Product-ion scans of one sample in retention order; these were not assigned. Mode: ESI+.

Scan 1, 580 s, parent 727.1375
87.043 : 0.01
89.059 : 0.01
99.079 : 0.01
115.073 : 0.01
117.089 : 0.03
123.039 : 0.01
133.083 : 0.02
157.119 : 0.01
175.128 : 0.02
177.109 : 0.01
233.171 : 0.01
389.239 : 0.01
395.244 : 0.01
437.227 : 0.01
439.266 : 0.01
446.274 : 0.01
447.280 : 0.01
477.291 : 0.01
505.319 : 0.01
563.362 : 0.01
621.394 : 0.01
669.391 : 0.01
672.762 : 0.01
673.090 : 0.01
673.429 : 0.01
709.459 : 0.01
723.451 : 0.02
723.707 : 0.01
724.462 : 0.01
725.452 : 0.01
727.135 : 1.00

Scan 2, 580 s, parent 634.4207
87.043 : 0.01
99.079 : 0.01
108.084 : 0.02
115.074 : 0.02
117.089 : 0.03
123.038 : 0.01
157.120 : 0.01
175.130 : 0.03
233.169 : 0.02
313.189 : 0.01
329.148 : 0.01
333.184 : 0.01
347.194 : 0.01
371.232 : 0.01
389.243 : 0.02
391.221 : 0.02
405.238 : 0.01
433.264 : 0.01
446.274 : 0.01
447.284 : 0.03
449.264 : 0.02
505.324 : 0.02
506.327 : 0.01
507.300 : 0.01
563.363 : 0.02
565.342 : 0.01
621.403 : 0.02
623.384 : 0.01
631.395 : 0.08
631.646 : 0.11
631.896 : 0.07
632.148 : 0.05
632.396 : 0.02
634.412 : 1.00

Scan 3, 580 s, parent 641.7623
87.042 : 0.24
99.079 : 0.32
115.073 : 0.33
117.089 : 1.00
123.039 : 0.35
133.083 : 0.30
157.119 : 0.38
175.130 : 0.72
177.108 : 0.26
186.119 : 0.24
233.170 : 0.27
313.191 : 0.32
331.202 : 0.32
333.182 : 0.27
371.232 : 0.31
380.240 : 0.26
381.228 : 0.40
389.242 : 0.78
391.223 : 0.37
409.255 : 0.47
410.248 : 0.42
410.748 : 0.22
438.275 : 0.30
439.268 : 0.53
447.285 : 0.90
449.263 : 0.29
467.297 : 0.26
468.291 : 0.41
487.316 : 0.23
497.309 : 0.41
505.326 : 0.52
526.330 : 0.30
563.367 : 0.49
621.405 : 0.39
639.398 : 0.26

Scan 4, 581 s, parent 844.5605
99.078 : 0.01
117.088 : 0.01
157.099 : 0.01
157.117 : 0.01
175.128 : 0.01
186.119 : 0.01
233.169 : 0.01
389.242 : 0.01
447.282 : 0.01
505.321 : 0.01
506.326 : 0.01
563.363 : 0.01
621.403 : 0.01
622.404 : 0.01
679.443 : 0.01
737.484 : 0.01
790.503 : 0.01
795.524 : 0.01
844.560 : 1.00

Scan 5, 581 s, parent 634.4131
87.042 : 0.01
99.079 : 0.01
108.083 : 0.01
115.072 : 0.01
117.088 : 0.02
123.038 : 0.01
157.117 : 0.01
175.129 : 0.02
233.169 : 0.01
329.149 : 0.01
331.201 : 0.01
380.237 : 0.01
389.240 : 0.02
391.222 : 0.01
405.236 : 0.01
409.258 : 0.01
417.252 : 0.01
446.272 : 0.01
447.281 : 0.02
448.288 : 0.01
449.261 : 0.01
505.324 : 0.02
507.304 : 0.01
563.365 : 0.01
621.402 : 0.02
631.393 : 0.04
631.644 : 0.07
631.894 : 0.05
632.145 : 0.03
632.398 : 0.01
632.642 : 0.01
634.409 : 1.00

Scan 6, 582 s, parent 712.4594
87.043 : 0.01
89.058 : 0.01
99.078 : 0.01
108.083 : 0.01
115.073 : 0.01
117.088 : 0.03
133.083 : 0.02
157.118 : 0.01
175.128 : 0.02
177.109 : 0.01
233.169 : 0.01
349.175 : 0.01
389.238 : 0.01
393.202 : 0.01
405.233 : 0.01
407.215 : 0.01
417.251 : 0.01
446.273 : 0.01
447.280 : 0.01
465.256 : 0.01
505.320 : 0.01
563.359 : 0.01
567.316 : 0.01
621.406 : 0.01
658.081 : 0.01
658.415 : 0.01
679.443 : 0.01
683.410 : 0.01
697.424 : 0.01
709.451 : 0.01
712.456 : 1.00

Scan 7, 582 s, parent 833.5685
99.078 : 0.25
115.073 : 0.29
117.088 : 0.79
157.100 : 0.30
157.118 : 0.42
175.129 : 0.67
186.119 : 0.34
215.141 : 0.14
233.169 : 0.38
313.191 : 0.30
331.202 : 0.33
371.231 : 0.13
389.242 : 0.83
390.244 : 0.14
445.267 : 0.17
447.282 : 1.00
448.286 : 0.25
503.305 : 0.21
505.323 : 0.89
506.326 : 0.22
561.345 : 0.23
563.363 : 0.83
564.366 : 0.28
619.388 : 0.20
621.403 : 0.75
622.408 : 0.26
677.428 : 0.17
679.443 : 0.69
680.448 : 0.24
735.467 : 0.14
737.484 : 0.57
738.487 : 0.26
795.525 : 0.49
796.527 : 0.20
829.522 : 0.14
829.853 : 0.27

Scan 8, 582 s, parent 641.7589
108.083 : 0.21
115.073 : 0.40
117.088 : 0.65
123.039 : 0.49
157.118 : 0.25
175.128 : 0.61
177.109 : 0.26
197.074 : 0.31
233.168 : 0.27
313.192 : 0.32
331.202 : 0.31
333.179 : 0.25
351.218 : 0.23
371.234 : 0.37
380.237 : 0.37
381.229 : 0.36
389.242 : 0.67
391.219 : 0.22
409.257 : 0.36
410.247 : 0.47
438.276 : 0.37
439.267 : 0.41
447.282 : 1.00
467.296 : 0.37
468.291 : 0.33
497.305 : 0.35
505.322 : 0.69
526.328 : 0.26
563.363 : 0.49
619.399 : 0.29
619.734 : 0.23
621.402 : 0.39
638.646 : 0.29
638.891 : 0.44
639.393 : 0.22

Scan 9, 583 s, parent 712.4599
87.043 : 0.01
89.058 : 0.01
99.079 : 0.01
108.084 : 0.01
115.073 : 0.01
117.088 : 0.02
133.082 : 0.01
157.119 : 0.01
175.129 : 0.02
177.108 : 0.01
233.170 : 0.01
349.176 : 0.01
389.239 : 0.01
393.203 : 0.01
433.267 : 0.01
447.280 : 0.02
451.240 : 0.01
505.317 : 0.01
509.282 : 0.01
534.331 : 0.01
563.355 : 0.01
567.320 : 0.01
621.405 : 0.01
625.367 : 0.01
651.411 : 0.01
679.434 : 0.01
683.405 : 0.01
697.421 : 0.01
712.457 : 1.00

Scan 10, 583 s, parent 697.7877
87.042 : 0.01
89.058 : 0.01
99.078 : 0.01
108.084 : 0.01
115.072 : 0.01
117.088 : 0.03
133.083 : 0.01
137.102 : 0.01
157.118 : 0.01
175.129 : 0.02
177.108 : 0.01
233.169 : 0.01
313.193 : 0.01
389.239 : 0.01
391.222 : 0.01
405.236 : 0.01
419.251 : 0.01
433.268 : 0.01
447.283 : 0.01
449.260 : 0.01
453.275 : 0.01
463.277 : 0.01
505.323 : 0.01
563.362 : 0.01
581.339 : 0.01
621.404 : 0.01
639.375 : 0.01
679.442 : 0.01
695.440 : 0.01
697.783 : 1.00

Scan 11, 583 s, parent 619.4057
87.043 : 0.02
99.078 : 0.01
108.084 : 0.01
115.073 : 0.01
117.089 : 0.03
123.039 : 0.01
157.118 : 0.01
175.129 : 0.02
289.936 : 0.01
331.946 : 0.02
351.950 : 0.01
389.241 : 0.02
393.963 : 0.04
395.962 : 0.01
405.238 : 0.01
413.969 : 0.02
415.964 : 0.02
419.250 : 0.01
424.264 : 0.01
447.281 : 0.03
455.976 : 0.03
457.971 : 0.01
475.984 : 0.04
477.292 : 0.01
477.980 : 0.06
505.323 : 0.02
539.994 : 0.19
540.997 : 0.02
558.005 : 0.06
563.361 : 0.01
616.884 : 0.01
619.401 : 1.00

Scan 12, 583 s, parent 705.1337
87.042 : 0.21
89.058 : 0.18
99.078 : 0.36
115.073 : 0.38
117.089 : 1.00
133.082 : 0.50
144.073 : 0.24
157.119 : 0.34
175.128 : 0.56
177.109 : 0.26
233.170 : 0.27
313.192 : 0.22
349.175 : 0.37
360.207 : 0.21
363.191 : 0.20
367.212 : 0.18
380.233 : 0.19
389.237 : 0.57
407.219 : 0.20
418.243 : 0.35
438.279 : 0.20
447.278 : 0.57
476.285 : 0.46
505.316 : 0.60
534.326 : 0.34
563.355 : 0.38
592.363 : 0.18
621.398 : 0.32
679.442 : 0.31
697.419 : 0.26
701.437 : 0.42
701.689 : 0.47
701.938 : 0.20
702.108 : 0.23
702.442 : 0.24
702.776 : 0.26

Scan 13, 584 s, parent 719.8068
99.078 : 0.33
115.072 : 0.49
117.088 : 1.00
123.040 : 0.31
133.084 : 0.33
157.119 : 0.39
175.129 : 0.78
177.109 : 0.31
233.168 : 0.41
313.192 : 0.31
353.199 : 0.35
389.239 : 0.73
393.202 : 0.68
411.237 : 0.61
440.258 : 0.50
447.281 : 0.83
469.277 : 0.55
498.299 : 0.68
505.321 : 0.60
527.318 : 0.41
527.818 : 0.32
556.336 : 0.42
563.360 : 0.51
567.322 : 0.30
585.357 : 0.38
621.405 : 0.52
625.362 : 0.32
679.443 : 0.57
683.405 : 0.37
697.447 : 0.48
697.781 : 0.45
698.116 : 0.37
716.444 : 0.65
716.779 : 0.71
717.110 : 0.35
717.446 : 0.44

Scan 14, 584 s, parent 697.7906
81.031 : 0.01
87.043 : 0.01
89.058 : 0.01
99.079 : 0.01
108.084 : 0.01
115.074 : 0.01
117.089 : 0.03
133.083 : 0.01
157.120 : 0.01
175.130 : 0.02
177.111 : 0.01
233.171 : 0.01
313.192 : 0.01
349.181 : 0.01
389.245 : 0.01
447.285 : 0.01
454.275 : 0.01
465.259 : 0.01
505.326 : 0.01
523.299 : 0.01
563.366 : 0.01
581.339 : 0.01
621.406 : 0.01
639.383 : 0.01
653.403 : 0.01
679.449 : 0.01
695.443 : 0.01
697.787 : 1.00

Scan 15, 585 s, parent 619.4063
115.073 : 0.01
117.089 : 0.02
123.039 : 0.01
157.119 : 0.01
175.129 : 0.02
233.170 : 0.01
269.933 : 0.01
289.939 : 0.01
331.950 : 0.02
351.952 : 0.01
389.245 : 0.02
393.965 : 0.04
395.244 : 0.01
405.240 : 0.01
413.970 : 0.02
415.967 : 0.02
447.286 : 0.03
455.981 : 0.03
457.976 : 0.01
475.988 : 0.04
477.982 : 0.07
505.326 : 0.02
539.997 : 0.19
541.001 : 0.01
558.008 : 0.06
563.367 : 0.01
616.377 : 0.01
616.633 : 0.01
617.495 : 0.01
619.405 : 1.00

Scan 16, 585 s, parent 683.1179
87.042 : 0.02
89.058 : 0.01
99.079 : 0.02
108.084 : 0.02
115.074 : 0.02
117.089 : 0.04
123.039 : 0.01
133.084 : 0.01
157.119 : 0.02
175.130 : 0.03
177.109 : 0.01
233.172 : 0.01
363.192 : 0.01
389.243 : 0.02
395.246 : 0.01
405.240 : 0.01
419.254 : 0.01
424.266 : 0.01
447.285 : 0.02
461.281 : 0.01
479.275 : 0.01
491.312 : 0.01
504.315 : 0.01
505.323 : 0.01
537.318 : 0.01
563.367 : 0.01
595.354 : 0.01
621.404 : 0.01
653.398 : 0.01
679.177 : 0.01
679.433 : 0.05
679.681 : 0.04
679.930 : 0.02
680.181 : 0.01
680.441 : 0.01
683.112 : 1.00

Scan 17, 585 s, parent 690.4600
99.079 : 0.29
115.073 : 0.55
117.090 : 1.00
133.084 : 0.67
157.120 : 0.45
175.129 : 0.67
177.109 : 0.30
233.171 : 0.38
313.193 : 0.28
363.192 : 0.38
367.215 : 0.34
380.239 : 0.33
389.246 : 0.61
396.235 : 0.40
403.242 : 0.27
409.259 : 0.30
425.254 : 0.64
433.271 : 0.27
447.284 : 0.71
454.276 : 0.53
454.780 : 0.25
461.283 : 0.29
483.296 : 0.40
483.795 : 0.25
490.302 : 0.27
505.326 : 0.58
512.314 : 0.49
541.337 : 0.35
563.368 : 0.45
570.357 : 0.26
599.378 : 0.25
621.405 : 0.30
653.396 : 0.30
679.448 : 0.45
687.440 : 0.26
687.764 : 0.29

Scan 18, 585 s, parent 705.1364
99.080 : 0.32
115.073 : 0.33
117.089 : 0.87
133.084 : 0.39
157.120 : 0.39
175.130 : 0.68
177.111 : 0.24
233.172 : 0.34
313.193 : 0.26
331.198 : 0.27
349.178 : 0.51
360.206 : 0.40
371.236 : 0.29
380.239 : 0.33
389.239 : 0.84
407.217 : 0.36
409.260 : 0.31
418.246 : 0.57
438.279 : 0.26
447.281 : 1.00
465.257 : 0.24
476.290 : 0.44
505.318 : 0.88
505.813 : 0.26
534.331 : 0.40
563.359 : 0.71
592.366 : 0.27
621.404 : 0.54
679.446 : 0.48
682.777 : 0.37
683.109 : 0.31
697.425 : 0.28
701.441 : 0.23
701.777 : 0.28
702.105 : 0.26
702.444 : 0.28

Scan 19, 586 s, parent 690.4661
89.059 : 0.34
99.080 : 0.49
115.074 : 0.46
117.090 : 1.00
133.084 : 0.57
157.122 : 0.46
175.131 : 1.00
177.111 : 0.33
233.173 : 0.47
305.156 : 0.28
313.196 : 0.40
331.207 : 0.36
363.196 : 0.40
367.216 : 0.53
371.241 : 0.30
389.248 : 0.75
396.236 : 0.50
409.261 : 0.46
409.765 : 0.26
421.238 : 0.45
425.259 : 0.61
438.285 : 0.28
447.290 : 0.94
454.279 : 0.63
454.781 : 0.31
483.300 : 0.53
483.803 : 0.37
505.328 : 0.75
512.319 : 0.55
541.340 : 0.41
563.373 : 0.49
570.363 : 0.33
595.360 : 0.31
621.413 : 0.45
653.404 : 0.36
679.451 : 0.52

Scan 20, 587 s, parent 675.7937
87.043 : 0.34
99.080 : 0.42
115.075 : 0.42
117.090 : 1.00
133.084 : 0.45
157.121 : 0.38
175.131 : 0.58
186.122 : 0.26
233.171 : 0.40
319.169 : 0.24
374.223 : 0.33
377.212 : 0.29
380.239 : 0.30
381.232 : 0.24
389.248 : 0.62
403.246 : 0.46
409.265 : 0.28
432.265 : 0.54
432.768 : 0.29
433.270 : 0.29
438.284 : 0.24
439.276 : 0.24
447.289 : 0.65
461.288 : 0.51
490.306 : 0.57
491.312 : 0.29
505.329 : 0.37
519.325 : 0.44
548.348 : 0.28
563.372 : 0.37
577.369 : 0.24
609.376 : 0.27
621.415 : 0.29
667.424 : 0.27
673.104 : 0.28
673.433 : 0.26

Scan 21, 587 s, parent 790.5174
87.043 : 0.01
89.059 : 0.01
99.080 : 0.01
108.085 : 0.01
115.075 : 0.01
117.090 : 0.02
123.041 : 0.01
133.084 : 0.01
144.074 : 0.01
157.123 : 0.01
175.131 : 0.01
177.111 : 0.01
197.075 : 0.01
233.173 : 0.01
389.247 : 0.01
447.285 : 0.01
491.306 : 0.01
505.334 : 0.01
535.322 : 0.01
549.346 : 0.01
563.368 : 0.01
600.370 : 0.01
607.387 : 0.01
621.410 : 0.01
651.418 : 0.01
665.436 : 0.01
709.459 : 0.01
723.478 : 0.01
736.481 : 0.01
737.495 : 0.01
746.486 : 0.01
775.504 : 0.01
776.178 : 0.01
790.516 : 1.00

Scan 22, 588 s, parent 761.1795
87.045 : 0.01
89.061 : 0.01
99.081 : 0.01
115.077 : 0.01
117.092 : 0.02
123.044 : 0.01
133.086 : 0.01
157.123 : 0.01
175.135 : 0.01
177.114 : 0.01
197.118 : 0.01
233.176 : 0.01
396.245 : 0.01
419.263 : 0.01
432.273 : 0.01
447.288 : 0.01
475.308 : 0.01
563.371 : 0.01
651.435 : 0.01
695.457 : 0.01
706.797 : 0.01
707.135 : 0.01
759.495 : 0.01
761.177 : 1.00

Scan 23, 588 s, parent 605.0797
87.044 : 0.01
99.081 : 0.01
115.076 : 0.01
117.092 : 0.01
123.041 : 0.01
137.058 : 0.01
175.135 : 0.01
181.085 : 0.01
193.086 : 0.01
197.078 : 0.01
255.124 : 0.01
313.201 : 0.01
329.160 : 0.01
375.242 : 0.01
389.252 : 0.02
409.267 : 0.01
431.281 : 0.01
433.278 : 0.01
438.289 : 0.01
447.298 : 0.02
460.305 : 0.01
491.325 : 0.01
505.338 : 0.02
563.378 : 0.01
603.415 : 0.01
603.496 : 0.01
605.078 : 1.00

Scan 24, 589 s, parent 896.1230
99.081 : 0.01
117.092 : 0.02
157.123 : 0.01
175.134 : 0.01
186.125 : 0.01
389.256 : 0.01
433.280 : 0.01
447.295 : 0.01
505.340 : 0.01
549.363 : 0.01
563.380 : 0.01
607.408 : 0.01
621.422 : 0.01
665.449 : 0.01
679.463 : 0.01
723.497 : 0.01
737.504 : 0.01
781.537 : 0.01
795.543 : 0.01
838.893 : 0.02
839.226 : 0.03
839.564 : 0.02
839.897 : 0.01
892.249 : 0.01
892.581 : 0.01
892.916 : 0.01
893.253 : 0.01
894.613 : 0.02
896.122 : 1.00

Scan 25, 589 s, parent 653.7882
87.045 : 0.02
89.061 : 0.01
99.081 : 0.02
108.086 : 0.02
115.078 : 0.02
117.092 : 0.05
123.043 : 0.01
133.087 : 0.01
157.124 : 0.02
175.135 : 0.03
177.116 : 0.01
233.177 : 0.01
331.212 : 0.01
333.193 : 0.01
389.257 : 0.02
391.234 : 0.02
405.251 : 0.02
417.269 : 0.01
433.275 : 0.01
446.290 : 0.01
447.299 : 0.03
449.277 : 0.02
505.340 : 0.03
507.324 : 0.01
563.384 : 0.02
621.425 : 0.01
637.418 : 0.01
653.780 : 1.00

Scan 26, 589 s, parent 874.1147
99.082 : 0.01
117.093 : 0.02
157.106 : 0.01
157.123 : 0.01
175.135 : 0.01
186.126 : 0.01
233.178 : 0.01
389.254 : 0.01
447.300 : 0.02
505.342 : 0.01
563.383 : 0.02
621.427 : 0.02
679.469 : 0.02
680.474 : 0.01
737.511 : 0.01
795.552 : 0.01
853.592 : 0.01
872.604 : 0.03
874.114 : 1.00

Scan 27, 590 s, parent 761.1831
87.045 : 0.01
89.062 : 0.01
99.082 : 0.01
108.086 : 0.01
115.077 : 0.01
117.092 : 0.02
133.088 : 0.01
157.124 : 0.01
166.093 : 0.01
175.135 : 0.01
177.115 : 0.01
233.178 : 0.01
389.252 : 0.01
437.245 : 0.01
447.297 : 0.01
491.318 : 0.01
505.335 : 0.01
549.354 : 0.01
563.379 : 0.01
607.396 : 0.01
621.424 : 0.01
679.468 : 0.01
737.509 : 0.01
761.182 : 1.00

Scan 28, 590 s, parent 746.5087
87.045 : 0.01
89.061 : 0.01
99.082 : 0.01
115.077 : 0.01
117.092 : 0.02
133.087 : 0.01
157.124 : 0.01
175.135 : 0.02
177.115 : 0.01
233.177 : 0.01
447.293 : 0.01
563.380 : 0.01
651.436 : 0.01
692.129 : 0.01
692.465 : 0.01
739.490 : 0.01
746.506 : 1.00

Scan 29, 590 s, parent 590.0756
108.087 : 0.01
115.076 : 0.01
117.092 : 0.02
123.044 : 0.01
137.058 : 0.01
175.135 : 0.01
181.087 : 0.01
197.083 : 0.01
211.097 : 0.01
255.125 : 0.01
313.203 : 0.01
329.163 : 0.01
331.215 : 0.01
351.229 : 0.01
371.248 : 0.01
380.251 : 0.01
389.256 : 0.02
409.273 : 0.01
438.298 : 0.01
445.286 : 0.01
447.298 : 0.03
448.303 : 0.01
496.336 : 0.01
505.340 : 0.02
563.385 : 0.02
587.389 : 0.01
587.506 : 0.02
587.553 : 0.02
587.635 : 0.01
588.512 : 0.01
588.557 : 0.01
590.071 : 1.00

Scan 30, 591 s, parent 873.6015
117.091 : 0.01
157.103 : 0.01
157.121 : 0.01
175.132 : 0.01
186.124 : 0.01
233.175 : 0.01
389.250 : 0.01
447.293 : 0.02
505.334 : 0.02
563.376 : 0.02
621.418 : 0.01
622.421 : 0.01
679.460 : 0.01
680.461 : 0.01
737.502 : 0.01
738.505 : 0.01
795.542 : 0.01
853.581 : 0.01
873.601 : 1.00

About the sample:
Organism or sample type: Mus musculus
Acquired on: maXis
Preparation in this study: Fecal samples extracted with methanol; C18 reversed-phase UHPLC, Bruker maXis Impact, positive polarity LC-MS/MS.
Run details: material: feces; extract: methanol; method: C18 RP-UHPLC, positive mode, maXis Impact
Dataset: SEED Mouse Fecal
Accession: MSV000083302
